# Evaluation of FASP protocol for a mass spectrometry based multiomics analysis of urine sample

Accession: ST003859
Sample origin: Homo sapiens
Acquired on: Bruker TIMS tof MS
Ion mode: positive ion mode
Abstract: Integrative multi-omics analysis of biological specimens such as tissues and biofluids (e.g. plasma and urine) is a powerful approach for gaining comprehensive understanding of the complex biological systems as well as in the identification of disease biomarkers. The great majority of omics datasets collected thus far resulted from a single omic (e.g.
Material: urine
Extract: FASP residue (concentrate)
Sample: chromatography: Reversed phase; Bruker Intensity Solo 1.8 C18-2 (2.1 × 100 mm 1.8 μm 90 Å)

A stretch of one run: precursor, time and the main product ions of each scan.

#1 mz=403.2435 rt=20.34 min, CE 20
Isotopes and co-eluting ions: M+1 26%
mass = { 229.9846, 243.9257, 283.2623, 403.2409 };
intensity = { 4, 14, 8, 100 };

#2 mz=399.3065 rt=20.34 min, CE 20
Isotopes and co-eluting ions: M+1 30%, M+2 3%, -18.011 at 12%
mass = { 46.0667, 53.0389, 90.9774, 95.0887, 184.0983, 187.1137, 246.2396, 257.0538, 297.2802, 399.3042 };
intensity = { 32, 16, 13, 3, 18, 17, 19, 15, 10, 100 };

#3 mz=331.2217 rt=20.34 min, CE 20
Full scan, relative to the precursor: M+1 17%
mass = { 141.0266, 183.1145, 331.2257 };
intensity = { 14, 47, 100 };

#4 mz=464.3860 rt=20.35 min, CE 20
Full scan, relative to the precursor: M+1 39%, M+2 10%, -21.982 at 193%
mass = { 45.0335, 98.0338, 155.0670, 289.1926, 357.1451, 358.1517, 387.0778, 462.4185, 464.3873 };
intensity = { 4, 2, 2, 1, 3, 2, 2, 2, 100 };

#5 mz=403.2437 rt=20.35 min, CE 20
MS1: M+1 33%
mass = { 237.7673, 260.8506, 283.2591, 341.0752, 403.2453 };
intensity = { 3, 3, 11, 3, 100 };

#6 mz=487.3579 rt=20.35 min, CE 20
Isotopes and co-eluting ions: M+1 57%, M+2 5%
mass = { 45.0334, 97.8970, 152.1417, 170.1798, 176.1510, 197.0346, 425.3952, 442.4245, 459.2841, 469.4434, 487.3572 };
intensity = { 16, 3, 11, 3, 15, 3, 13, 8, 8, 6, 100 };

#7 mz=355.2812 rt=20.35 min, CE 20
mass = { 55.0542, 57.0697, 58.0648, 355.2799 };
intensity = { 52, 21, 29, 100 };

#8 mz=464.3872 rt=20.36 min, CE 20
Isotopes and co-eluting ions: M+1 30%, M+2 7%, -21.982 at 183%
mass = { 81.0689, 135.0896, 217.1016, 224.0242, 283.1759, 298.2346, 329.2431, 365.1786, 395.3346, 464.3881 };
intensity = { 2, 2, 2, 2, 1, 2, 1, 2, 1, 100 };

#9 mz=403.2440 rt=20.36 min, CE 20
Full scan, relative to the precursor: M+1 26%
mass = { 129.9875, 396.0656, 403.2443 };
intensity = { 25, 4, 100 };

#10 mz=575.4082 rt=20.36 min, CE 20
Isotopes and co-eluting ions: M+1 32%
mass = { 82.0926, 101.8837, 172.7979, 255.0551, 256.2712, 355.2985, 414.2685, 455.3287, 491.2417, 573.4333, 575.4107 };
intensity = { 4, 4, 4, 16, 4, 13, 12, 10, 4, 14, 100 };

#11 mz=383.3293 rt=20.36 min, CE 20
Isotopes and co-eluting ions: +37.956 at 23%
mass = { 105.0683, 116.0383, 117.0680, 133.0642, 144.0908, 159.1078, 201.2108, 218.0867, 253.1954, 255.9285, 258.9123, 306.2788, 338.3402, 366.3179, 383.3302 };
intensity = { 68, 17, 40, 72, 74, 100, 68, 70, 51, 53, 17, 17, 62, 72, 57 };

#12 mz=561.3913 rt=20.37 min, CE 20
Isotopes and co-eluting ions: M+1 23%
mass = { 120.9756, 193.0440, 206.8835, 263.9286, 282.2874, 306.1248, 363.2520, 393.2093, 559.4760, 561.3904 };
intensity = { 37, 21, 18, 7, 29, 7, 37, 40, 25, 100 };

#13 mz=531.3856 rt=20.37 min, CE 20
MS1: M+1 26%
mass = { 291.3399, 460.5652, 464.3819, 531.3869 };
intensity = { 12, 5, 27, 100 };

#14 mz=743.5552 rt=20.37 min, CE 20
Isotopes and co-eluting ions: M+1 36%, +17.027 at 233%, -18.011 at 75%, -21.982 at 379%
mass = { 83.0878, 86.0950, 109.1015, 136.1199, 184.0740, 357.1886, 369.3576, 370.3565, 373.1998, 375.2127, 375.2368, 376.2726, 403.9837, 461.3174, 489.3545, 540.4356, 741.5590, 743.5563 };
intensity = { 16, 20, 14, 17, 78, 23, 25, 20, 70, 100, 20, 16, 16, 14, 20, 16, 16, 97 };

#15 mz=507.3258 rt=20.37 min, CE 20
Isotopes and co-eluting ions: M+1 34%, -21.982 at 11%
mass = { 90.0012, 198.2253, 283.1776, 373.1194, 395.0972, 421.2257, 438.1972, 473.2668, 483.9465, 505.4224, 505.4541, 507.3264 };
intensity = { 3, 7, 10, 9, 7, 10, 10, 3, 8, 9, 12, 100 };

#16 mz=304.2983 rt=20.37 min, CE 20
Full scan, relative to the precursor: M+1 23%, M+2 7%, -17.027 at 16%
mass = { 91.0540, 212.2343, 226.8916, 244.1566, 304.3005 };
intensity = { 28, 11, 6, 28, 100 };

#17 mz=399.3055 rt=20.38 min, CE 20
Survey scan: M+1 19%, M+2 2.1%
mass = { 46.0674, 71.0863, 152.1744, 230.9200, 331.2226, 399.3042 };
intensity = { 23, 26, 4, 14, 20, 100 };

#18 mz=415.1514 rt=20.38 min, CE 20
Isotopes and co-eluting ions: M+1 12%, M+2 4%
mass = { 93.0675, 116.0505, 142.9379, 275.0146 };
intensity = { 64, 83, 100, 13 };

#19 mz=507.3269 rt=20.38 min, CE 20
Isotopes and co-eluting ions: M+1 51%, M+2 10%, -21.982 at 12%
mass = { 137.0385, 256.2585, 421.2097, 421.2268, 431.0474, 489.3004, 507.3238 };
intensity = { 4, 23, 13, 9, 4, 17, 100 };

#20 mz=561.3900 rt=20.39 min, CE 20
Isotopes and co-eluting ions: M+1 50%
mass = { 261.1915, 273.1935, 453.9577, 495.8508, 496.1165, 505.3178, 507.3997, 561.3936 };
intensity = { 18, 35, 6, 6, 21, 34, 18, 100 };

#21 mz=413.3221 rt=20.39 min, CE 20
mass = { 142.9369, 172.1151, 228.1290, 253.1932, 266.1450, 413.3226 };
intensity = { 100, 28, 35, 38, 25, 78 };

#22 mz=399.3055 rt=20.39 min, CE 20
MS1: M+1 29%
mass = { 45.0335, 168.1011, 297.2778, 375.4221, 399.3057 };
intensity = { 13, 16, 12, 3, 100 };

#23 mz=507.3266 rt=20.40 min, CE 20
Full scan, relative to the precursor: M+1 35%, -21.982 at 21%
mass = { 57.0686, 99.0371, 133.1366, 251.0345, 278.2200, 284.2315, 507.3266 };
intensity = { 14, 5, 3, 3, 13, 3, 100 };

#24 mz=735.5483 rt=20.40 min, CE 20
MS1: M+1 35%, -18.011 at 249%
mass = { 46.0666, 111.0812, 135.0033, 137.0514, 147.1175, 196.1020, 235.0936, 335.2185, 349.2328, 353.8890, 366.2602, 367.2037, 369.2066, 420.3268, 550.4138, 733.5305, 733.5771, 735.5484 };
intensity = { 25, 22, 19, 21, 18, 18, 19, 19, 17, 15, 17, 25, 35, 20, 35, 100, 46, 72 };

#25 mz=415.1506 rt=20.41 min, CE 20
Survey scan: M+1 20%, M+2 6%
mass = { 43.0526, 90.0400, 116.0521, 142.9373, 151.1891, 179.0001, 204.0858, 268.0244, 350.0976, 384.6785 };
intensity = { 85, 17, 62, 100, 17, 26, 92, 87, 17, 17 };

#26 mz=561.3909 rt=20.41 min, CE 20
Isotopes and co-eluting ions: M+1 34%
mass = { 67.0532, 105.0684, 123.1153, 193.0460, 245.2243, 298.2555, 301.2065, 548.1697, 561.3924 };
intensity = { 15, 7, 10, 18, 5, 4, 5, 2, 100 };

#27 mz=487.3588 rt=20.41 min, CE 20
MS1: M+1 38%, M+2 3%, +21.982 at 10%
mass = { 45.0344, 46.0724, 64.9069, 158.1451, 292.2317, 305.1544, 402.0341, 424.3963, 454.3605, 487.3570 };
intensity = { 9, 3, 2, 7, 11, 8, 2, 4, 5, 100 };

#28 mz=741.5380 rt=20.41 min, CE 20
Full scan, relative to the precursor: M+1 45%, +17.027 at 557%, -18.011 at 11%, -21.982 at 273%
mass = { 61.0409, 70.0735, 184.0718, 205.1858, 245.1134, 301.0782, 317.2080, 333.2089, 335.2570, 369.3473, 373.1969, 375.2135, 469.2513, 677.5579, 685.4268, 724.5349, 739.5382, 741.5392 };
intensity = { 24, 29, 100, 16, 16, 16, 35, 17, 18, 26, 27, 49, 18, 17, 18, 14, 14, 55 };

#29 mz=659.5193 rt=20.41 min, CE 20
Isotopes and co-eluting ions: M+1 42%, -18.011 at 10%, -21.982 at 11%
mass = { 277.2135, 283.2597, 292.1511, 318.2125, 319.2264, 342.3063, 348.2557, 369.3475, 386.1790, 401.7313, 459.3054, 591.4888, 592.4216, 597.4968, 601.3919, 616.4981, 657.5023, 659.5170 };
intensity = { 8, 10, 8, 13, 8, 8, 6, 6, 9, 14, 7, 13, 9, 10, 9, 8, 10, 100 };

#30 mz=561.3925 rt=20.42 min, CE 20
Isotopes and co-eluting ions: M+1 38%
mass = { 48.0165, 147.1160, 194.0515, 199.1849, 237.1110, 246.9128, 260.1653, 311.8492, 329.9970, 394.0507, 425.4012, 446.0622, 447.0748, 492.1730, 526.4858, 561.3972 };
intensity = { 4, 20, 13, 4, 21, 4, 15, 4, 4, 4, 5, 14, 12, 23, 4, 100 };

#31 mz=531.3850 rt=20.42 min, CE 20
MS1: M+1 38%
mass = { 91.0450, 184.0305, 281.0317, 297.1335, 299.7183, 350.7625, 351.0452, 412.2079, 425.4108, 429.3302, 446.0589, 464.3887, 465.2290, 492.1514, 531.3855 };
intensity = { 3, 12, 3, 3, 3, 3, 3, 7, 14, 9, 4, 8, 14, 3, 100 };

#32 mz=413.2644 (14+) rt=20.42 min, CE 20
mass = { 46.0644, 80.7001, 136.9575, 142.9376, 147.1165, 180.5628, 189.0145, 190.0657, 195.8450, 394.4249, 415.1565, 905.0361, 1036.2073, 1250.1647 };
intensity = { 33, 6, 6, 100, 28, 6, 6, 24, 6, 18, 11, 6, 6, 6 };

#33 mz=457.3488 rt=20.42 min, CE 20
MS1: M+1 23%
mass = { 60.0452, 142.9351, 326.9803, 327.1997, 417.1477, 457.3473 };
intensity = { 30, 20, 5, 30, 11, 100 };

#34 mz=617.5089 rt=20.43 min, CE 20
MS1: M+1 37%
mass = { 59.0339, 77.9926, 103.9085, 250.8802, 310.3055, 313.2742, 317.2458, 318.1367, 335.2573, 341.3019, 342.0046, 367.9106, 449.1333, 499.3575, 574.4241, 601.5143, 601.5359, 617.5082 };
intensity = { 3, 3, 3, 3, 8, 9, 11, 3, 7, 12, 3, 3, 6, 7, 6, 7, 9, 100 };

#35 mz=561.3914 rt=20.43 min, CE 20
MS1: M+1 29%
mass = { 61.0398, 83.0838, 84.0190, 162.9064, 191.9755, 193.0502, 195.0935, 214.8883, 251.1780, 287.2705, 301.1369, 357.1422, 370.9013, 451.3358, 493.3062, 516.5132, 559.4662, 561.3935 };
intensity = { 12, 19, 10, 22, 3, 19, 3, 3, 6, 11, 8, 8, 3, 10, 6, 4, 8, 100 };

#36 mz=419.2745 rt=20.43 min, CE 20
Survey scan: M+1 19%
mass = { 88.9547, 157.0715, 263.0836, 263.3238, 301.3695, 353.3227, 403.3590, 417.2632, 419.2750 };
intensity = { 1, 4, 2, 1, 1, 4, 5, 1, 100 };

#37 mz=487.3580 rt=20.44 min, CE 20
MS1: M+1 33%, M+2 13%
mass = { 46.0675, 134.8833, 203.9018, 217.1053, 359.2051, 391.0394, 424.3971, 443.4041, 487.3569 };
intensity = { 24, 5, 5, 18, 16, 5, 23, 16, 100 };

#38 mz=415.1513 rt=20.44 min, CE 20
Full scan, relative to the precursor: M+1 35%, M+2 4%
mass = { 45.0332, 57.0721, 116.0502, 142.9386, 184.8521, 281.2509 };
intensity = { 39, 32, 38, 100, 9, 19 };

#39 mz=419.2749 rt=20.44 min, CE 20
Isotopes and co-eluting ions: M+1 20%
mass = { 57.0702, 179.9177, 237.2217, 297.2744, 354.4162, 376.2177, 419.2755 };
intensity = { 7, 3, 4, 1, 1, 4, 100 };

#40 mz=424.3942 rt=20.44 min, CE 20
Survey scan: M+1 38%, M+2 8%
mass = { 45.0346, 46.0652, 57.0710, 88.0568, 141.0229, 219.7889, 259.0767, 320.1218, 355.1855, 393.1339, 424.3951 };
intensity = { 14, 12, 8, 10, 3, 3, 3, 15, 9, 3, 100 };

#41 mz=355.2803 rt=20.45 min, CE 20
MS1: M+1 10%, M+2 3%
mass = { 58.0660, 246.2293, 301.6916, 327.1942, 343.9141, 355.2791 };
intensity = { 23, 10, 5, 28, 5, 100 };

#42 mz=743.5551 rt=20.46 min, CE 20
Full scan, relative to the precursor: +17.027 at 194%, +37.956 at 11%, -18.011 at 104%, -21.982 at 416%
mass = { 46.0677, 147.1195, 175.1462, 184.0721, 225.0771, 237.1115, 264.1281, 273.2535, 369.3553, 373.1967, 373.2453, 375.1913, 375.2126, 377.2281, 587.4623, 665.0885, 741.5449, 743.5523 };
intensity = { 28, 15, 20, 81, 18, 15, 16, 13, 16, 57, 16, 14, 56, 24, 15, 14, 22, 100 };

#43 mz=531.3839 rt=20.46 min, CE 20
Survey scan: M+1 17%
mass = { 55.0532, 71.0886, 92.9718, 144.9318, 464.3846, 465.3944, 529.4942, 531.3836 };
intensity = { 20, 21, 4, 13, 24, 12, 8, 100 };

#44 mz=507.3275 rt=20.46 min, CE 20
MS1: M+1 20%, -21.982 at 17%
mass = { 139.0358, 173.9858, 227.2186, 255.2301, 282.2968, 346.0627, 394.3221, 444.2585, 463.3389, 507.3297 };
intensity = { 26, 4, 17, 11, 7, 4, 4, 4, 8, 100 };

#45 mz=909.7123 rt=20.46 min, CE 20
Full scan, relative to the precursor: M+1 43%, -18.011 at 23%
mass = { 184.0768, 283.0240, 334.2070, 336.2275, 397.2214, 416.3211, 469.9183, 568.4048, 630.4772, 651.4601, 653.4690, 654.4585, 749.4947, 782.5452, 850.6332, 891.7003, 907.6920, 909.7105 };
intensity = { 14, 9, 12, 9, 9, 10, 12, 9, 12, 15, 10, 10, 11, 12, 9, 8, 47, 100 };

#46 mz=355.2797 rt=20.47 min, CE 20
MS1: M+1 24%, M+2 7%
mass = { 86.0409, 144.9196, 251.9544, 275.2712, 355.2799 };
intensity = { 7, 9, 34, 24, 100 };

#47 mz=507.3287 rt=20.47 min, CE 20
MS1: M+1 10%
mass = { 100.9277, 153.0186, 155.0658, 175.0531, 199.0891, 254.1737, 284.2626, 312.2933, 421.2167, 441.2917, 466.2784, 484.7629, 505.3850, 507.3235 };
intensity = { 5, 13, 19, 5, 23, 15, 15, 26, 22, 14, 11, 5, 17, 100 };

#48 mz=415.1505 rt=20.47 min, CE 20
mass = { 43.0538, 105.0703, 118.0467, 142.9373, 143.8742, 148.8904, 172.1131, 233.1224, 271.1544, 287.0179, 359.1400, 413.3218 };
intensity = { 36, 27, 50, 100, 12, 8, 31, 8, 27, 12, 36, 31 };

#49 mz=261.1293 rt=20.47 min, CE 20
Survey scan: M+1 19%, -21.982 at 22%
mass = { 45.0323, 87.8671, 140.8325, 250.1637, 261.1293 };
intensity = { 10, 10, 10, 10, 100 };

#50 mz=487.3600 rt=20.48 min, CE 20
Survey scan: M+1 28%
mass = { 46.0644, 55.9805, 87.0451, 129.9870, 151.9360, 282.8711, 374.3357, 424.3889, 426.8529, 443.4118, 444.4073, 487.3590 };
intensity = { 18, 3, 19, 22, 3, 10, 3, 4, 4, 8, 17, 100 };

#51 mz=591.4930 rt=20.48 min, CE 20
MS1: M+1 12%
mass = { 133.1020, 135.1137, 184.0695, 222.1185, 282.2800, 329.8943, 423.4454, 465.2173, 523.3674, 572.6761, 578.9112, 589.2927, 589.4217, 589.4601, 591.4930 };
intensity = { 21, 31, 14, 25, 25, 7, 10, 20, 24, 20, 7, 15, 20, 31, 100 };

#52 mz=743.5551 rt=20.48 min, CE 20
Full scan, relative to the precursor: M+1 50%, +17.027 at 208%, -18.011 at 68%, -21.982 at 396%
mass = { 46.0663, 86.0964, 184.0730, 189.1616, 295.2304, 343.2205, 369.3512, 373.1999, 374.2004, 375.2136, 377.2264, 379.2459, 531.2561, 724.4535, 725.5553, 741.5408, 741.5621, 743.5499 };
intensity = { 42, 27, 100, 35, 40, 31, 57, 47, 55, 92, 35, 29, 33, 40, 30, 75, 55, 85 };

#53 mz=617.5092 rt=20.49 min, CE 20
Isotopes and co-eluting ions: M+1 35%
mass = { 45.0342, 99.0791, 224.9427, 251.0881, 257.2505, 261.2218, 366.1672, 377.2721, 416.3247, 499.3562, 548.2507, 615.4761, 615.5278, 617.5043 };
intensity = { 27, 22, 4, 36, 9, 18, 4, 11, 24, 21, 16, 9, 17, 100 };

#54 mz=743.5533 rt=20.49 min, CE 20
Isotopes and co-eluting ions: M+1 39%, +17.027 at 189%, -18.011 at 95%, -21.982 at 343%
mass = { 111.0791, 147.1169, 166.0631, 184.0716, 195.1460, 196.1688, 203.1795, 263.0914, 341.2834, 369.3429, 373.1976, 375.2126, 376.2209, 377.2203, 461.3077, 702.5527, 741.5466, 743.5499 };
intensity = { 23, 30, 17, 74, 19, 19, 16, 23, 15, 15, 46, 91, 29, 19, 21, 16, 47, 100 };

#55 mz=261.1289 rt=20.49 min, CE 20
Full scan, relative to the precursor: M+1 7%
mass = { 44.0526, 52.3250, 153.7002, 261.1307 };
intensity = { 13, 13, 13, 100 };

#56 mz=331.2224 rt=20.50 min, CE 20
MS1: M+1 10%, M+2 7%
mass = { 211.1328, 217.1477 };
intensity = { 59, 100 };

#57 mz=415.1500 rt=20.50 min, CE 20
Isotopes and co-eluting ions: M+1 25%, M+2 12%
mass = { 57.0691, 104.1059, 142.9378, 169.9526, 207.9755, 283.2969, 365.2024, 415.1521 };
intensity = { 18, 34, 100, 31, 31, 6, 6, 21 };

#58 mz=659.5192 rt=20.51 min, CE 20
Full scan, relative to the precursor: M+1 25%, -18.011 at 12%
mass = { 98.9824, 107.0908, 149.1316, 291.1900, 292.0833, 301.2524, 306.2490, 319.2184, 369.3501, 375.2469, 404.2052, 447.2674, 491.0992, 495.2695, 589.4485, 657.5069, 657.5317, 659.5186 };
intensity = { 8, 12, 10, 6, 11, 11, 8, 16, 15, 17, 7, 7, 11, 10, 12, 29, 15, 100 };

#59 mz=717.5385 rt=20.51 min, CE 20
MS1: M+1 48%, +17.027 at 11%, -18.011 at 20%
mass = { 120.0941, 135.0035, 145.1024, 147.1161, 225.1104, 257.2212, 333.2066, 335.2181, 347.1768, 349.1955, 349.2314, 350.2009, 351.2116, 352.2091, 353.2280, 651.4595, 715.5259, 717.5400 };
intensity = { 12, 11, 9, 8, 8, 9, 15, 12, 11, 44, 17, 9, 40, 7, 22, 9, 13, 100 };

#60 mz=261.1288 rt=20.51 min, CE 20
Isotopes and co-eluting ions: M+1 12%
mass = { 169.4957, 187.3005, 261.1309 };
intensity = { 10, 10, 100 };

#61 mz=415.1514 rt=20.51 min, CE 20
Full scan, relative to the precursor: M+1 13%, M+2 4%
mass = { 59.9903, 116.0522, 142.9385, 155.9139, 217.2054, 315.7527, 337.3137 };
intensity = { 31, 32, 100, 8, 8, 8, 15 };

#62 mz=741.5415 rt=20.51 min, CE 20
mass = { 121.0985, 217.1150, 233.2276, 357.2017, 369.3542, 370.3623, 371.1834, 373.1945, 374.1963, 375.2139, 376.2177, 377.8534, 412.4599, 439.3493, 558.4845, 739.5281, 739.5544, 741.5383 };
intensity = { 12, 15, 12, 17, 20, 11, 11, 46, 19, 100, 12, 11, 12, 16, 11, 13, 13, 47 };

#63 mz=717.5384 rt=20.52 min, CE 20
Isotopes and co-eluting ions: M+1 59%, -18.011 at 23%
mass = { 71.0859, 109.0990, 111.1138, 184.0793, 249.1078, 317.2080, 334.2242, 348.1841, 349.1961, 349.2325, 349.2489, 350.1986, 351.2119, 353.2286, 631.2312, 715.5329, 715.5618, 717.5391 };
intensity = { 8, 7, 7, 6, 6, 10, 6, 8, 41, 14, 6, 11, 37, 13, 7, 9, 8, 100 };

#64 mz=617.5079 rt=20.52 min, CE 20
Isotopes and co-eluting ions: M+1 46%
mass = { 55.0587, 121.1005, 141.0678, 148.9245, 201.1636, 223.1692, 262.2405, 335.2566, 341.3098, 345.1655, 351.1989, 369.3493, 443.3078, 548.4520, 602.5764, 615.4368, 615.4645, 617.5087 };
intensity = { 21, 22, 16, 14, 18, 21, 23, 40, 27, 17, 18, 21, 12, 14, 26, 18, 20, 100 };

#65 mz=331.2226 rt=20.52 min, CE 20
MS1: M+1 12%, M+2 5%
mass = { 55.9312, 58.0670, 65.0488, 67.0541, 119.0818, 331.2256 };
intensity = { 12, 42, 12, 53, 92, 100 };

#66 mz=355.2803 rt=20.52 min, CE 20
mass = { 41.9339, 58.0657, 62.9825, 123.1167, 289.1842, 355.2822 };
intensity = { 10, 45, 52, 72, 10, 100 };

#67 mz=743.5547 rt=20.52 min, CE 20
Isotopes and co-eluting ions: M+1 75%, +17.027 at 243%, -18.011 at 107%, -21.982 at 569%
mass = { 121.1006, 184.0727, 233.2229, 250.1117, 273.1075, 315.0020, 317.2095, 357.2013, 369.3524, 374.2005, 375.2137, 376.2128, 377.2285, 378.2322, 577.5131, 741.5314, 741.5526, 743.5572 };
intensity = { 16, 39, 11, 20, 20, 12, 17, 19, 42, 45, 70, 33, 26, 14, 14, 30, 21, 100 };

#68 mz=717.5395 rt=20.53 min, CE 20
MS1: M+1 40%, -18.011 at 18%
mass = { 162.1349, 165.0519, 175.1449, 183.1210, 198.1328, 317.2034, 333.1996, 334.2101, 335.2184, 347.1790, 349.1988, 349.2323, 350.1949, 351.2126, 352.2155, 499.7776, 715.5270, 717.5391 };
intensity = { 7, 9, 9, 7, 7, 11, 7, 8, 10, 15, 39, 11, 14, 44, 7, 7, 18, 100 };

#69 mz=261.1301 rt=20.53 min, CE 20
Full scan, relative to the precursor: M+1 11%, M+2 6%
mass = { 55.0532, 57.0699, 113.1110, 134.0231, 195.1370, 219.8774, 261.1272 };
intensity = { 70, 50, 10, 10, 70, 10, 100 };

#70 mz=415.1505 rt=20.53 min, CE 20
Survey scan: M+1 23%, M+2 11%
mass = { 46.0654, 107.0834, 113.9718, 116.9883, 133.0836, 142.9373, 172.1176, 174.0331, 223.1195, 244.7688, 254.8792, 262.9261, 265.0303, 291.3045 };
intensity = { 20, 15, 5, 5, 22, 100, 25, 15, 5, 5, 5, 5, 5, 18 };

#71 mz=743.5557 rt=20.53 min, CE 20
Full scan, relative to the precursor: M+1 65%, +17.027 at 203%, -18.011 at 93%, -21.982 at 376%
mass = { 109.1004, 147.1141, 184.0715, 185.0663, 209.0741, 295.2214, 369.3510, 370.3519, 373.1981, 374.2025, 375.2121, 376.2115, 377.2254, 524.3486, 600.4401, 605.8939, 741.5439, 743.5591 };
intensity = { 11, 12, 40, 13, 13, 14, 27, 23, 34, 16, 100, 19, 44, 14, 14, 18, 20, 52 };

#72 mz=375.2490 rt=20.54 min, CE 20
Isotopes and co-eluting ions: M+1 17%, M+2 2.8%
mass = { 83.0066, 116.1128, 135.0016, 213.0884, 213.1166, 237.2344, 249.1063, 297.7732, 375.2493 };
intensity = { 1, 1, 4, 2, 1, 1, 3, 1, 100 };

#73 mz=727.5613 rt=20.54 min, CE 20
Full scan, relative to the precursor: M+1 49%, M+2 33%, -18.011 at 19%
mass = { 158.9608, 184.0723, 225.1083, 255.0551, 263.2009, 320.2261, 323.1946, 339.1992, 341.2059, 357.2003, 358.2131, 359.2159, 360.2218, 361.2394, 688.4642, 711.5750, 725.5500, 727.5566 };
intensity = { 9, 15, 9, 11, 11, 8, 20, 8, 20, 18, 12, 30, 15, 10, 9, 14, 30, 100 };

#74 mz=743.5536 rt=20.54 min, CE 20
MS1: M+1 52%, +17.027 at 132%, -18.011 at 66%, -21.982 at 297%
mass = { 109.1017, 150.1338, 159.1172, 184.0720, 197.0786, 239.2388, 248.1366, 257.2277, 357.2052, 369.3459, 373.1957, 374.1994, 375.2143, 377.2267, 558.4059, 741.5417, 741.9891, 743.5547 };
intensity = { 16, 15, 15, 47, 13, 16, 15, 14, 18, 18, 39, 25, 86, 28, 14, 47, 16, 100 };
